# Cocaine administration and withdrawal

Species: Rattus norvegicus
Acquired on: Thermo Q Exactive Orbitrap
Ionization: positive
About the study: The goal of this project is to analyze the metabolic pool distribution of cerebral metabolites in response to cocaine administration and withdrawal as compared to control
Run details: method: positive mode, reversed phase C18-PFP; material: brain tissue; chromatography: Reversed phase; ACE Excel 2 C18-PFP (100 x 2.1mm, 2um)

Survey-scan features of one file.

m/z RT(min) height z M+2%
814.2 3.24 3.0e4 - -
858.0 3.24 3.0e4 - -
934.2 3.24 2.8e4 - -
664.5 3.24 2.8e4 - -
194.1 3.24 7.9e4 - -
754.1 3.24 6.6e4 - -
688.8 3.24 6.2e4 1 -
638.2 3.24 5.9e4 - -
723.0 3.24 3.6e4 1 -
933.6 3.24 3.0e4 - -
864.5 3.24 2.9e4 - -
860.6 3.25 1.2e5 1 -
623.0 3.25 9.6e4 1 -
633.6 3.25 4.6e4 - -
903.2 3.25 4.6e4 - -
733.7 3.25 4.4e4 - -
177.1 3.25 4.2e4 - -
328.2 3.25 3.3e4 - -
802.2 3.25 3.1e4 - -
731.2 3.26 8.8e4 - -
901.0 3.26 6.9e4 - -
888.8 3.26 6.4e4 - -
667.0 3.26 5.5e4 - -
969.5 3.26 3.4e4 - -
794.2 3.26 3.2e4 - -
797.6 3.26 1.2e5 - -
730.8 3.26 7.9e4 - -
248.1 3.26 7.5e4 - -
213.0 3.26 5.0e4 - -
206.9 3.26 3.8e4 - -
247.3 3.26 3.7e4 - -
894.2 3.26 2.9e4 - -
931.8 3.26 2.9e4 - -
732.7 3.27 9.5e4 - -
901.2 3.27 7.8e4 - -
743.9 3.27 6.5e4 - -
866.2 3.27 4.5e4 - -
522.2 3.27 4.3e4 - -
888.2 3.27 3.6e4 - -
806.2 3.27 2.9e4 - -
622.1 3.28 6.1e4 - -
744.5 3.28 5.2e4 - -
764.2 3.28 5.1e4 1 -
660.9 3.28 5.0e4 - -
811.4 3.28 4.5e4 - -
569.5 3.28 2.9e4 1 -
636.1 3.28 7.1e4 - -
462.4 3.28 5.7e4 - -
812.1 3.28 5.1e4 - -
787.3 3.28 3.8e4 - -
463.3 3.28 3.7e4 1 -
852.0 3.28 3.7e4 - -
755.0 3.28 3.2e4 - -
640.2 3.28 3.1e4 - -
119.1 3.29 6.3e4 - -
918.1 3.29 6.0e4 - -
770.3 3.29 3.7e4 - -
780.3 3.29 3.4e4 1 -
832.7 3.29 3.2e4 - -
913.7 3.30 6.9e4 - -
209.0 3.30 3.6e4 - -
173.0 3.30 5.7e4 - -
301.0 3.30 4.3e4 - -
800.7 3.30 3.5e4 - -
934.6 3.31 4.5e4 - -
796.2 3.31 4.3e4 - -
175.0 3.31 4.1e4 - -
807.6 3.31 3.2e4 - -
675.1 3.31 3.0e4 - -
214.0 3.32 1.0e5 - -
818.3 3.32 6.3e4 1 -
813.8 3.32 5.2e4 1 -
793.8 3.32 5.0e4 - -
925.0 3.32 4.4e4 - -
702.3 3.32 4.3e4 1 -
782.5 3.32 4.3e4 - -
635.4 3.32 4.0e4 - -
280.2 3.32 3.7e4 - -
844.2 3.32 3.1e4 - -
197.0 3.33 1.1e5 - -
788.8 3.33 1.0e5 1 -
895.0 3.33 3.7e4 - -
350.3 3.33 3.6e4 - -
925.7 3.33 3.0e4 - -
188.1 3.33 3.0e4 - -
839.6 3.33 1.0e5 - -
803.6 3.33 7.6e4 - -
789.2 3.33 7.1e4 - -
212.2 3.33 4.4e4 - -
707.2 3.33 4.4e4 - -
801.9 3.33 4.1e4 - -
897.2 3.33 3.2e4 - -
894.7 3.33 3.2e4 - -
831.7 3.33 3.0e4 - -
594.3 3.33 2.9e4 1 -
802.8 3.34 9.8e4 1 -
877.9 3.34 4.9e4 - -
840.1 3.35 6.7e4 1 -
645.1 3.35 5.9e4 1 -
859.7 3.35 4.4e4 - -
948.4 3.35 4.3e4 1 -
655.9 3.35 3.2e4 - -
727.8 3.35 2.9e4 - -
826.6 3.35 2.9e4 - -
756.7 3.36 1.3e5 - -
896.1 3.36 5.2e4 - -
897.7 3.36 3.9e4 - -
679.3 3.36 3.1e4 - -
791.1 3.36 6.4e4 - -
875.4 3.36 3.6e4 - -
656.2 3.36 3.6e4 - -
613.4 3.36 3.5e4 - -
591.2 3.36 3.2e4 - -
874.3 3.36 2.9e4 - -
757.4 3.37 6.0e4 - -
292.2 3.37 4.1e4 - -
777.7 3.37 3.6e4 - -
562.7 3.37 3.0e4 - -
184.2 3.38 1.1e5 - -
778.3 3.38 4.0e4 1 -
664.7 3.38 2.9e4 1 -
962.6 3.38 2.9e4 - -
244.1 3.38 6.4e4 - -
923.7 3.39 3.1e4 - -
187.0 3.40 7.4e4 - -
372.2 3.40 5.5e4 - -
247.2 3.40 5.0e4 - -
355.2 3.40 4.4e4 - -
264.0 3.40 3.6e4 - -
911.4 3.40 3.1e4 - -
887.6 3.40 2.9e4 - -
469.3 3.41 1.3e5 - -
975.4 3.41 4.1e4 - -
889.1 3.41 3.2e4 - -
195.1 3.41 8.6e4 - -
698.0 3.41 8.1e4 - -
212.4 3.41 4.8e4 - -
468.8 3.41 4.6e4 - -
208.2 3.42 4.4e4 - -
683.3 3.42 3.4e4 - -
891.4 3.42 3.1e4 - -
872.7 3.42 2.9e4 1 -
725.4 3.43 3.9e4 - -
885.5 3.43 3.8e4 - -
876.9 3.43 3.7e4 - -
926.6 3.43 3.6e4 - -
729.8 3.43 2.9e4 - -
731.9 3.43 1.2e5 - -
424.2 3.43 4.5e4 - -
426.3 3.43 4.2e4 - -
743.9 3.43 3.2e4 - -
976.6 3.43 3.1e4 1 -
166.2 3.44 1.1e5 - -
449.8 3.44 9.1e4 - -
446.9 3.44 8.2e4 - -
335.3 3.44 7.6e4 1 -
725.8 3.44 6.5e4 - -
795.9 3.44 6.0e4 - -
776.3 3.44 4.9e4 - -
241.0 3.44 3.9e4 - -
830.1 3.44 3.8e4 1 -
916.5 3.44 3.7e4 - -
748.0 3.44 3.6e4 - -
846.3 3.44 3.4e4 - -
876.0 3.44 3.4e4 - -
873.8 3.44 3.2e4 1 -
689.3 3.44 3.2e4 1 -
824.6 3.44 3.1e4 - -
258.2 3.44 2.9e4 - -
448.8 3.45 1.2e5 - -
746.7 3.45 8.8e4 - -
919.4 3.45 8.2e4 1 -
447.9 3.45 7.3e4 - -
726.7 3.45 6.4e4 1 -
298.0 3.45 6.2e4 - -
606.8 3.45 6.0e4 - -
804.6 3.45 5.9e4 1 -
270.1 3.45 4.8e4 - -
745.4 3.45 4.6e4 - -
696.8 3.45 4.6e4 - -
425.2 3.45 4.5e4 - -
829.3 3.45 4.2e4 - -
826.4 3.45 3.9e4 - -
917.3 3.45 3.5e4 - -
841.0 3.45 3.3e4 - -
818.5 3.45 3.2e4 1 -
580.1 3.45 3.2e4 - -
734.3 3.45 3.1e4 - -
833.3 3.45 3.0e4 - -
655.8 3.45 2.9e4 - -
807.0 3.45 2.9e4 - -
603.8 3.45 8.4e4 - -
376.2 3.45 8.3e4 - -
605.8 3.45 7.9e4 - -
925.4 3.45 7.6e4 - -
683.6 3.45 6.8e4 - -
709.1 3.45 6.5e4 - -
312.0 3.45 5.4e4 - -
768.2 3.45 4.8e4 - -
741.5 3.45 4.3e4 - -
763.7 3.45 4.3e4 - -
869.7 3.45 4.3e4 - -
758.6 3.45 4.1e4 - -
330.9 3.45 3.8e4 - -
468.2 3.45 3.7e4 - -
329.1 3.45 3.7e4 - -
858.3 3.45 3.6e4 - -
750.6 3.45 3.5e4 1 -
774.2 3.45 3.5e4 - -
427.2 3.45 3.4e4 - -
318.2 3.45 3.3e4 - -
770.8 3.45 3.3e4 1 -
798.9 3.45 3.2e4 - -
669.7 3.45 3.0e4 - -
430.5 3.45 3.0e4 - -
591.9 3.45 2.9e4 - -
775.2 3.45 2.9e4 - -
784.4 3.45 2.8e4 - -
837.7 3.45 2.8e4 - -
604.8 3.46 1.1e5 - -
602.8 3.46 1.1e5 - -
136.2 3.46 9.3e4 - -
704.7 3.46 8.9e4 1 26
797.1 3.46 7.4e4 1 -
382.0 3.46 7.1e4 - -
794.6 3.46 6.8e4 - -
134.2 3.46 6.8e4 - -
860.9 3.46 5.8e4 1 -
314.9 3.46 5.6e4 - -
736.1 3.46 5.5e4 - -
579.1 3.46 5.1e4 - -
902.1 3.46 5.0e4 - -
592.9 3.46 4.8e4 - -
359.0 3.46 4.8e4 - -
792.7 3.46 4.8e4 - -
766.0 3.46 4.6e4 - -
599.9 3.46 4.4e4 1 -
249.3 3.46 4.2e4 - -
778.0 3.46 4.0e4 - -
764.9 3.46 3.8e4 - -
752.7 3.46 3.6e4 1 -
783.5 3.46 3.5e4 - -
838.7 3.46 3.4e4 - -
316.0 3.46 3.4e4 - -
670.1 3.46 3.0e4 1 -
299.1 3.46 3.0e4 - -
332.1 3.46 3.0e4 - -
955.7 3.46 2.9e4 - -
757.9 3.46 2.8e4 - -
925.0 3.46 2.8e4 - -
255.2 3.47 8.3e4 - -
179.2 3.47 8.2e4 - -
918.6 3.47 6.7e4 - -
202.1 3.47 6.5e4 - -
423.1 3.47 6.5e4 - -
415.1 3.47 5.9e4 - -
436.7 3.47 4.4e4 - -
759.5 3.47 4.3e4 - -
930.8 3.47 3.7e4 - -
732.8 3.47 3.5e4 - -
417.2 3.47 3.5e4 - -
240.0 3.47 3.4e4 - -
803.3 3.47 3.3e4 - -
881.5 3.47 2.9e4 1 -
762.5 3.47 2.9e4 - -
450.9 3.47 2.8e4 - -
588.6 3.48 1.0e5 1 -
850.7 3.48 1.0e5 - -
250.1 3.48 8.9e4 - -
445.1 3.48 4.7e4 - -
215.1 3.48 3.9e4 - -
589.3 3.48 3.9e4 - -
786.4 3.48 3.6e4 - -
375.3 3.48 3.3e4 - -
890.4 3.48 3.2e4 - -
289.1 3.48 4.1e4 - -
214.0 3.49 8.4e4 - -
329.9 3.49 5.3e4 - -
117.2 3.49 4.7e4 - -
210.9 3.49 3.7e4 - -
140.2 3.49 3.6e4 - -
878.6 3.49 3.5e4 - -
939.4 3.49 3.3e4 - -
858.8 3.49 3.2e4 - -
260.1 3.50 5.1e4 - -
851.5 3.50 4.8e4 - -
213.2 3.50 4.0e4 - -
859.7 3.50 3.6e4 - -
685.9 3.50 3.1e4 - -
895.6 3.51 6.5e4 1 -
218.1 3.51 6.2e4 - -
817.2 3.51 4.2e4 1 -
963.3 3.51 3.0e4 - -
631.0 3.52 9.6e4 1 -
696.3 3.52 8.8e4 - -
390.3 3.52 7.5e4 1 -
348.6 3.52 5.2e4 - -
688.1 3.52 3.5e4 - -
340.2 3.52 3.1e4 - -
349.3 3.52 3.0e4 - -
389.3 3.52 1.3e5 - -
902.7 3.52 2.9e4 - -
416.4 3.54 4.7e4 - -
399.3 3.54 3.3e4 - -
760.0 3.55 4.2e4 - -
668.9 3.55 3.3e4 - -
343.2 3.55 7.8e4 - -
208.1 3.55 5.6e4 - -
842.4 3.55 5.5e4 1 -
344.2 3.55 4.2e4 - -
204.2 3.56 1.1e5 - -
306.2 3.56 6.2e4 1 16
970.1 3.56 5.0e4 1 -
847.8 3.56 4.5e4 - -
831.9 3.56 3.4e4 1 -
770.0 3.56 3.2e4 - -
346.2 3.56 2.9e4 - -
807.1 3.57 1.1e5 1 16
224.1 3.57 4.8e4 - -
221.0 3.57 4.2e4 - -
854.5 3.57 3.2e4 - -
372.2 3.57 3.2e4 - -
145.2 3.57 1.1e5 - -
892.4 3.57 3.6e4 1 -
304.2 3.57 3.4e4 - -
853.2 3.59 9.8e4 - -
370.9 3.59 8.6e4 - -
828.7 3.59 7.3e4 1 -
740.4 3.59 7.1e4 1 17
851.9 3.59 4.1e4 - -
362.3 3.59 3.8e4 - -
381.9 3.59 3.6e4 - -
745.6 3.59 4.9e4 - -
824.1 3.59 3.7e4 - -
989.8 3.59 3.0e4 - -
377.2 3.59 3.0e4 - -
891.8 3.60 6.9e4 - -
952.2 3.60 4.8e4 - -
162.1 3.60 4.8e4 - -
438.3 3.60 4.5e4 1 -
814.5 3.60 3.9e4 - -
922.5 3.60 3.4e4 - -
951.5 3.60 3.3e4 - -
844.0 3.60 2.9e4 - -
207.0 3.61 4.4e4 - -
855.6 3.61 3.2e4 - -
273.2 3.62 4.9e4 - -
268.1 3.62 3.5e4 - -
704.2 3.62 3.4e4 - -
251.1 3.62 3.2e4 - -
97.9 3.63 7.7e4 - -
352.3 3.63 6.3e4 1 -
235.2 3.63 5.3e4 - -
518.4 3.63 3.5e4 - -
121.1 3.63 3.3e4 - -
938.5 3.63 3.2e4 1 -
209.9 3.64 4.5e4 - -
141.2 3.64 3.4e4 - -
834.7 3.64 3.2e4 1 -
158.1 3.64 2.9e4 - -
402.0 3.64 1.0e5 - -
784.4 3.64 4.8e4 1 -
220.1 3.64 4.2e4 - -
797.3 3.64 2.9e4 1 -
392.8 3.65 8.6e4 - -
460.3 3.65 6.7e4 - -
403.7 3.65 5.6e4 - -
384.2 3.65 5.0e4 - -
940.0 3.65 2.9e4 1 -
909.5 3.66 5.6e4 - -
682.5 3.66 4.7e4 - -
927.0 3.66 3.2e4 - -
443.3 3.66 2.9e4 - -
820.1 3.67 5.4e4 - -
540.3 3.67 3.2e4 - -
313.9 3.67 3.1e4 - -
416.9 3.68 3.0e4 - -
166.3 3.69 1.3e5 - -
312.8 3.69 7.6e4 - -
394.2 3.69 5.6e4 - -
409.1 3.69 4.8e4 - -
190.1 3.69 4.6e4 - -
786.9 3.69 4.6e4 - -
315.4 3.69 4.1e4 - -
410.1 3.69 3.5e4 - -
374.1 3.69 3.4e4 - -
320.0 3.69 3.1e4 - -
557.7 3.69 3.1e4 - -
322.1 3.69 3.0e4 - -
429.9 3.69 1.0e5 - -
395.1 3.69 1.0e5 1 -
416.4 3.69 9.5e4 - -
359.1 3.69 7.4e4 - -
415.8 3.69 6.5e4 - -
400.2 3.69 6.3e4 - -
475.7 3.69 6.1e4 - -
430.9 3.69 6.0e4 - -
321.0 3.69 5.8e4 - -
477.6 3.69 5.2e4 - -
363.2 3.69 4.4e4 - -
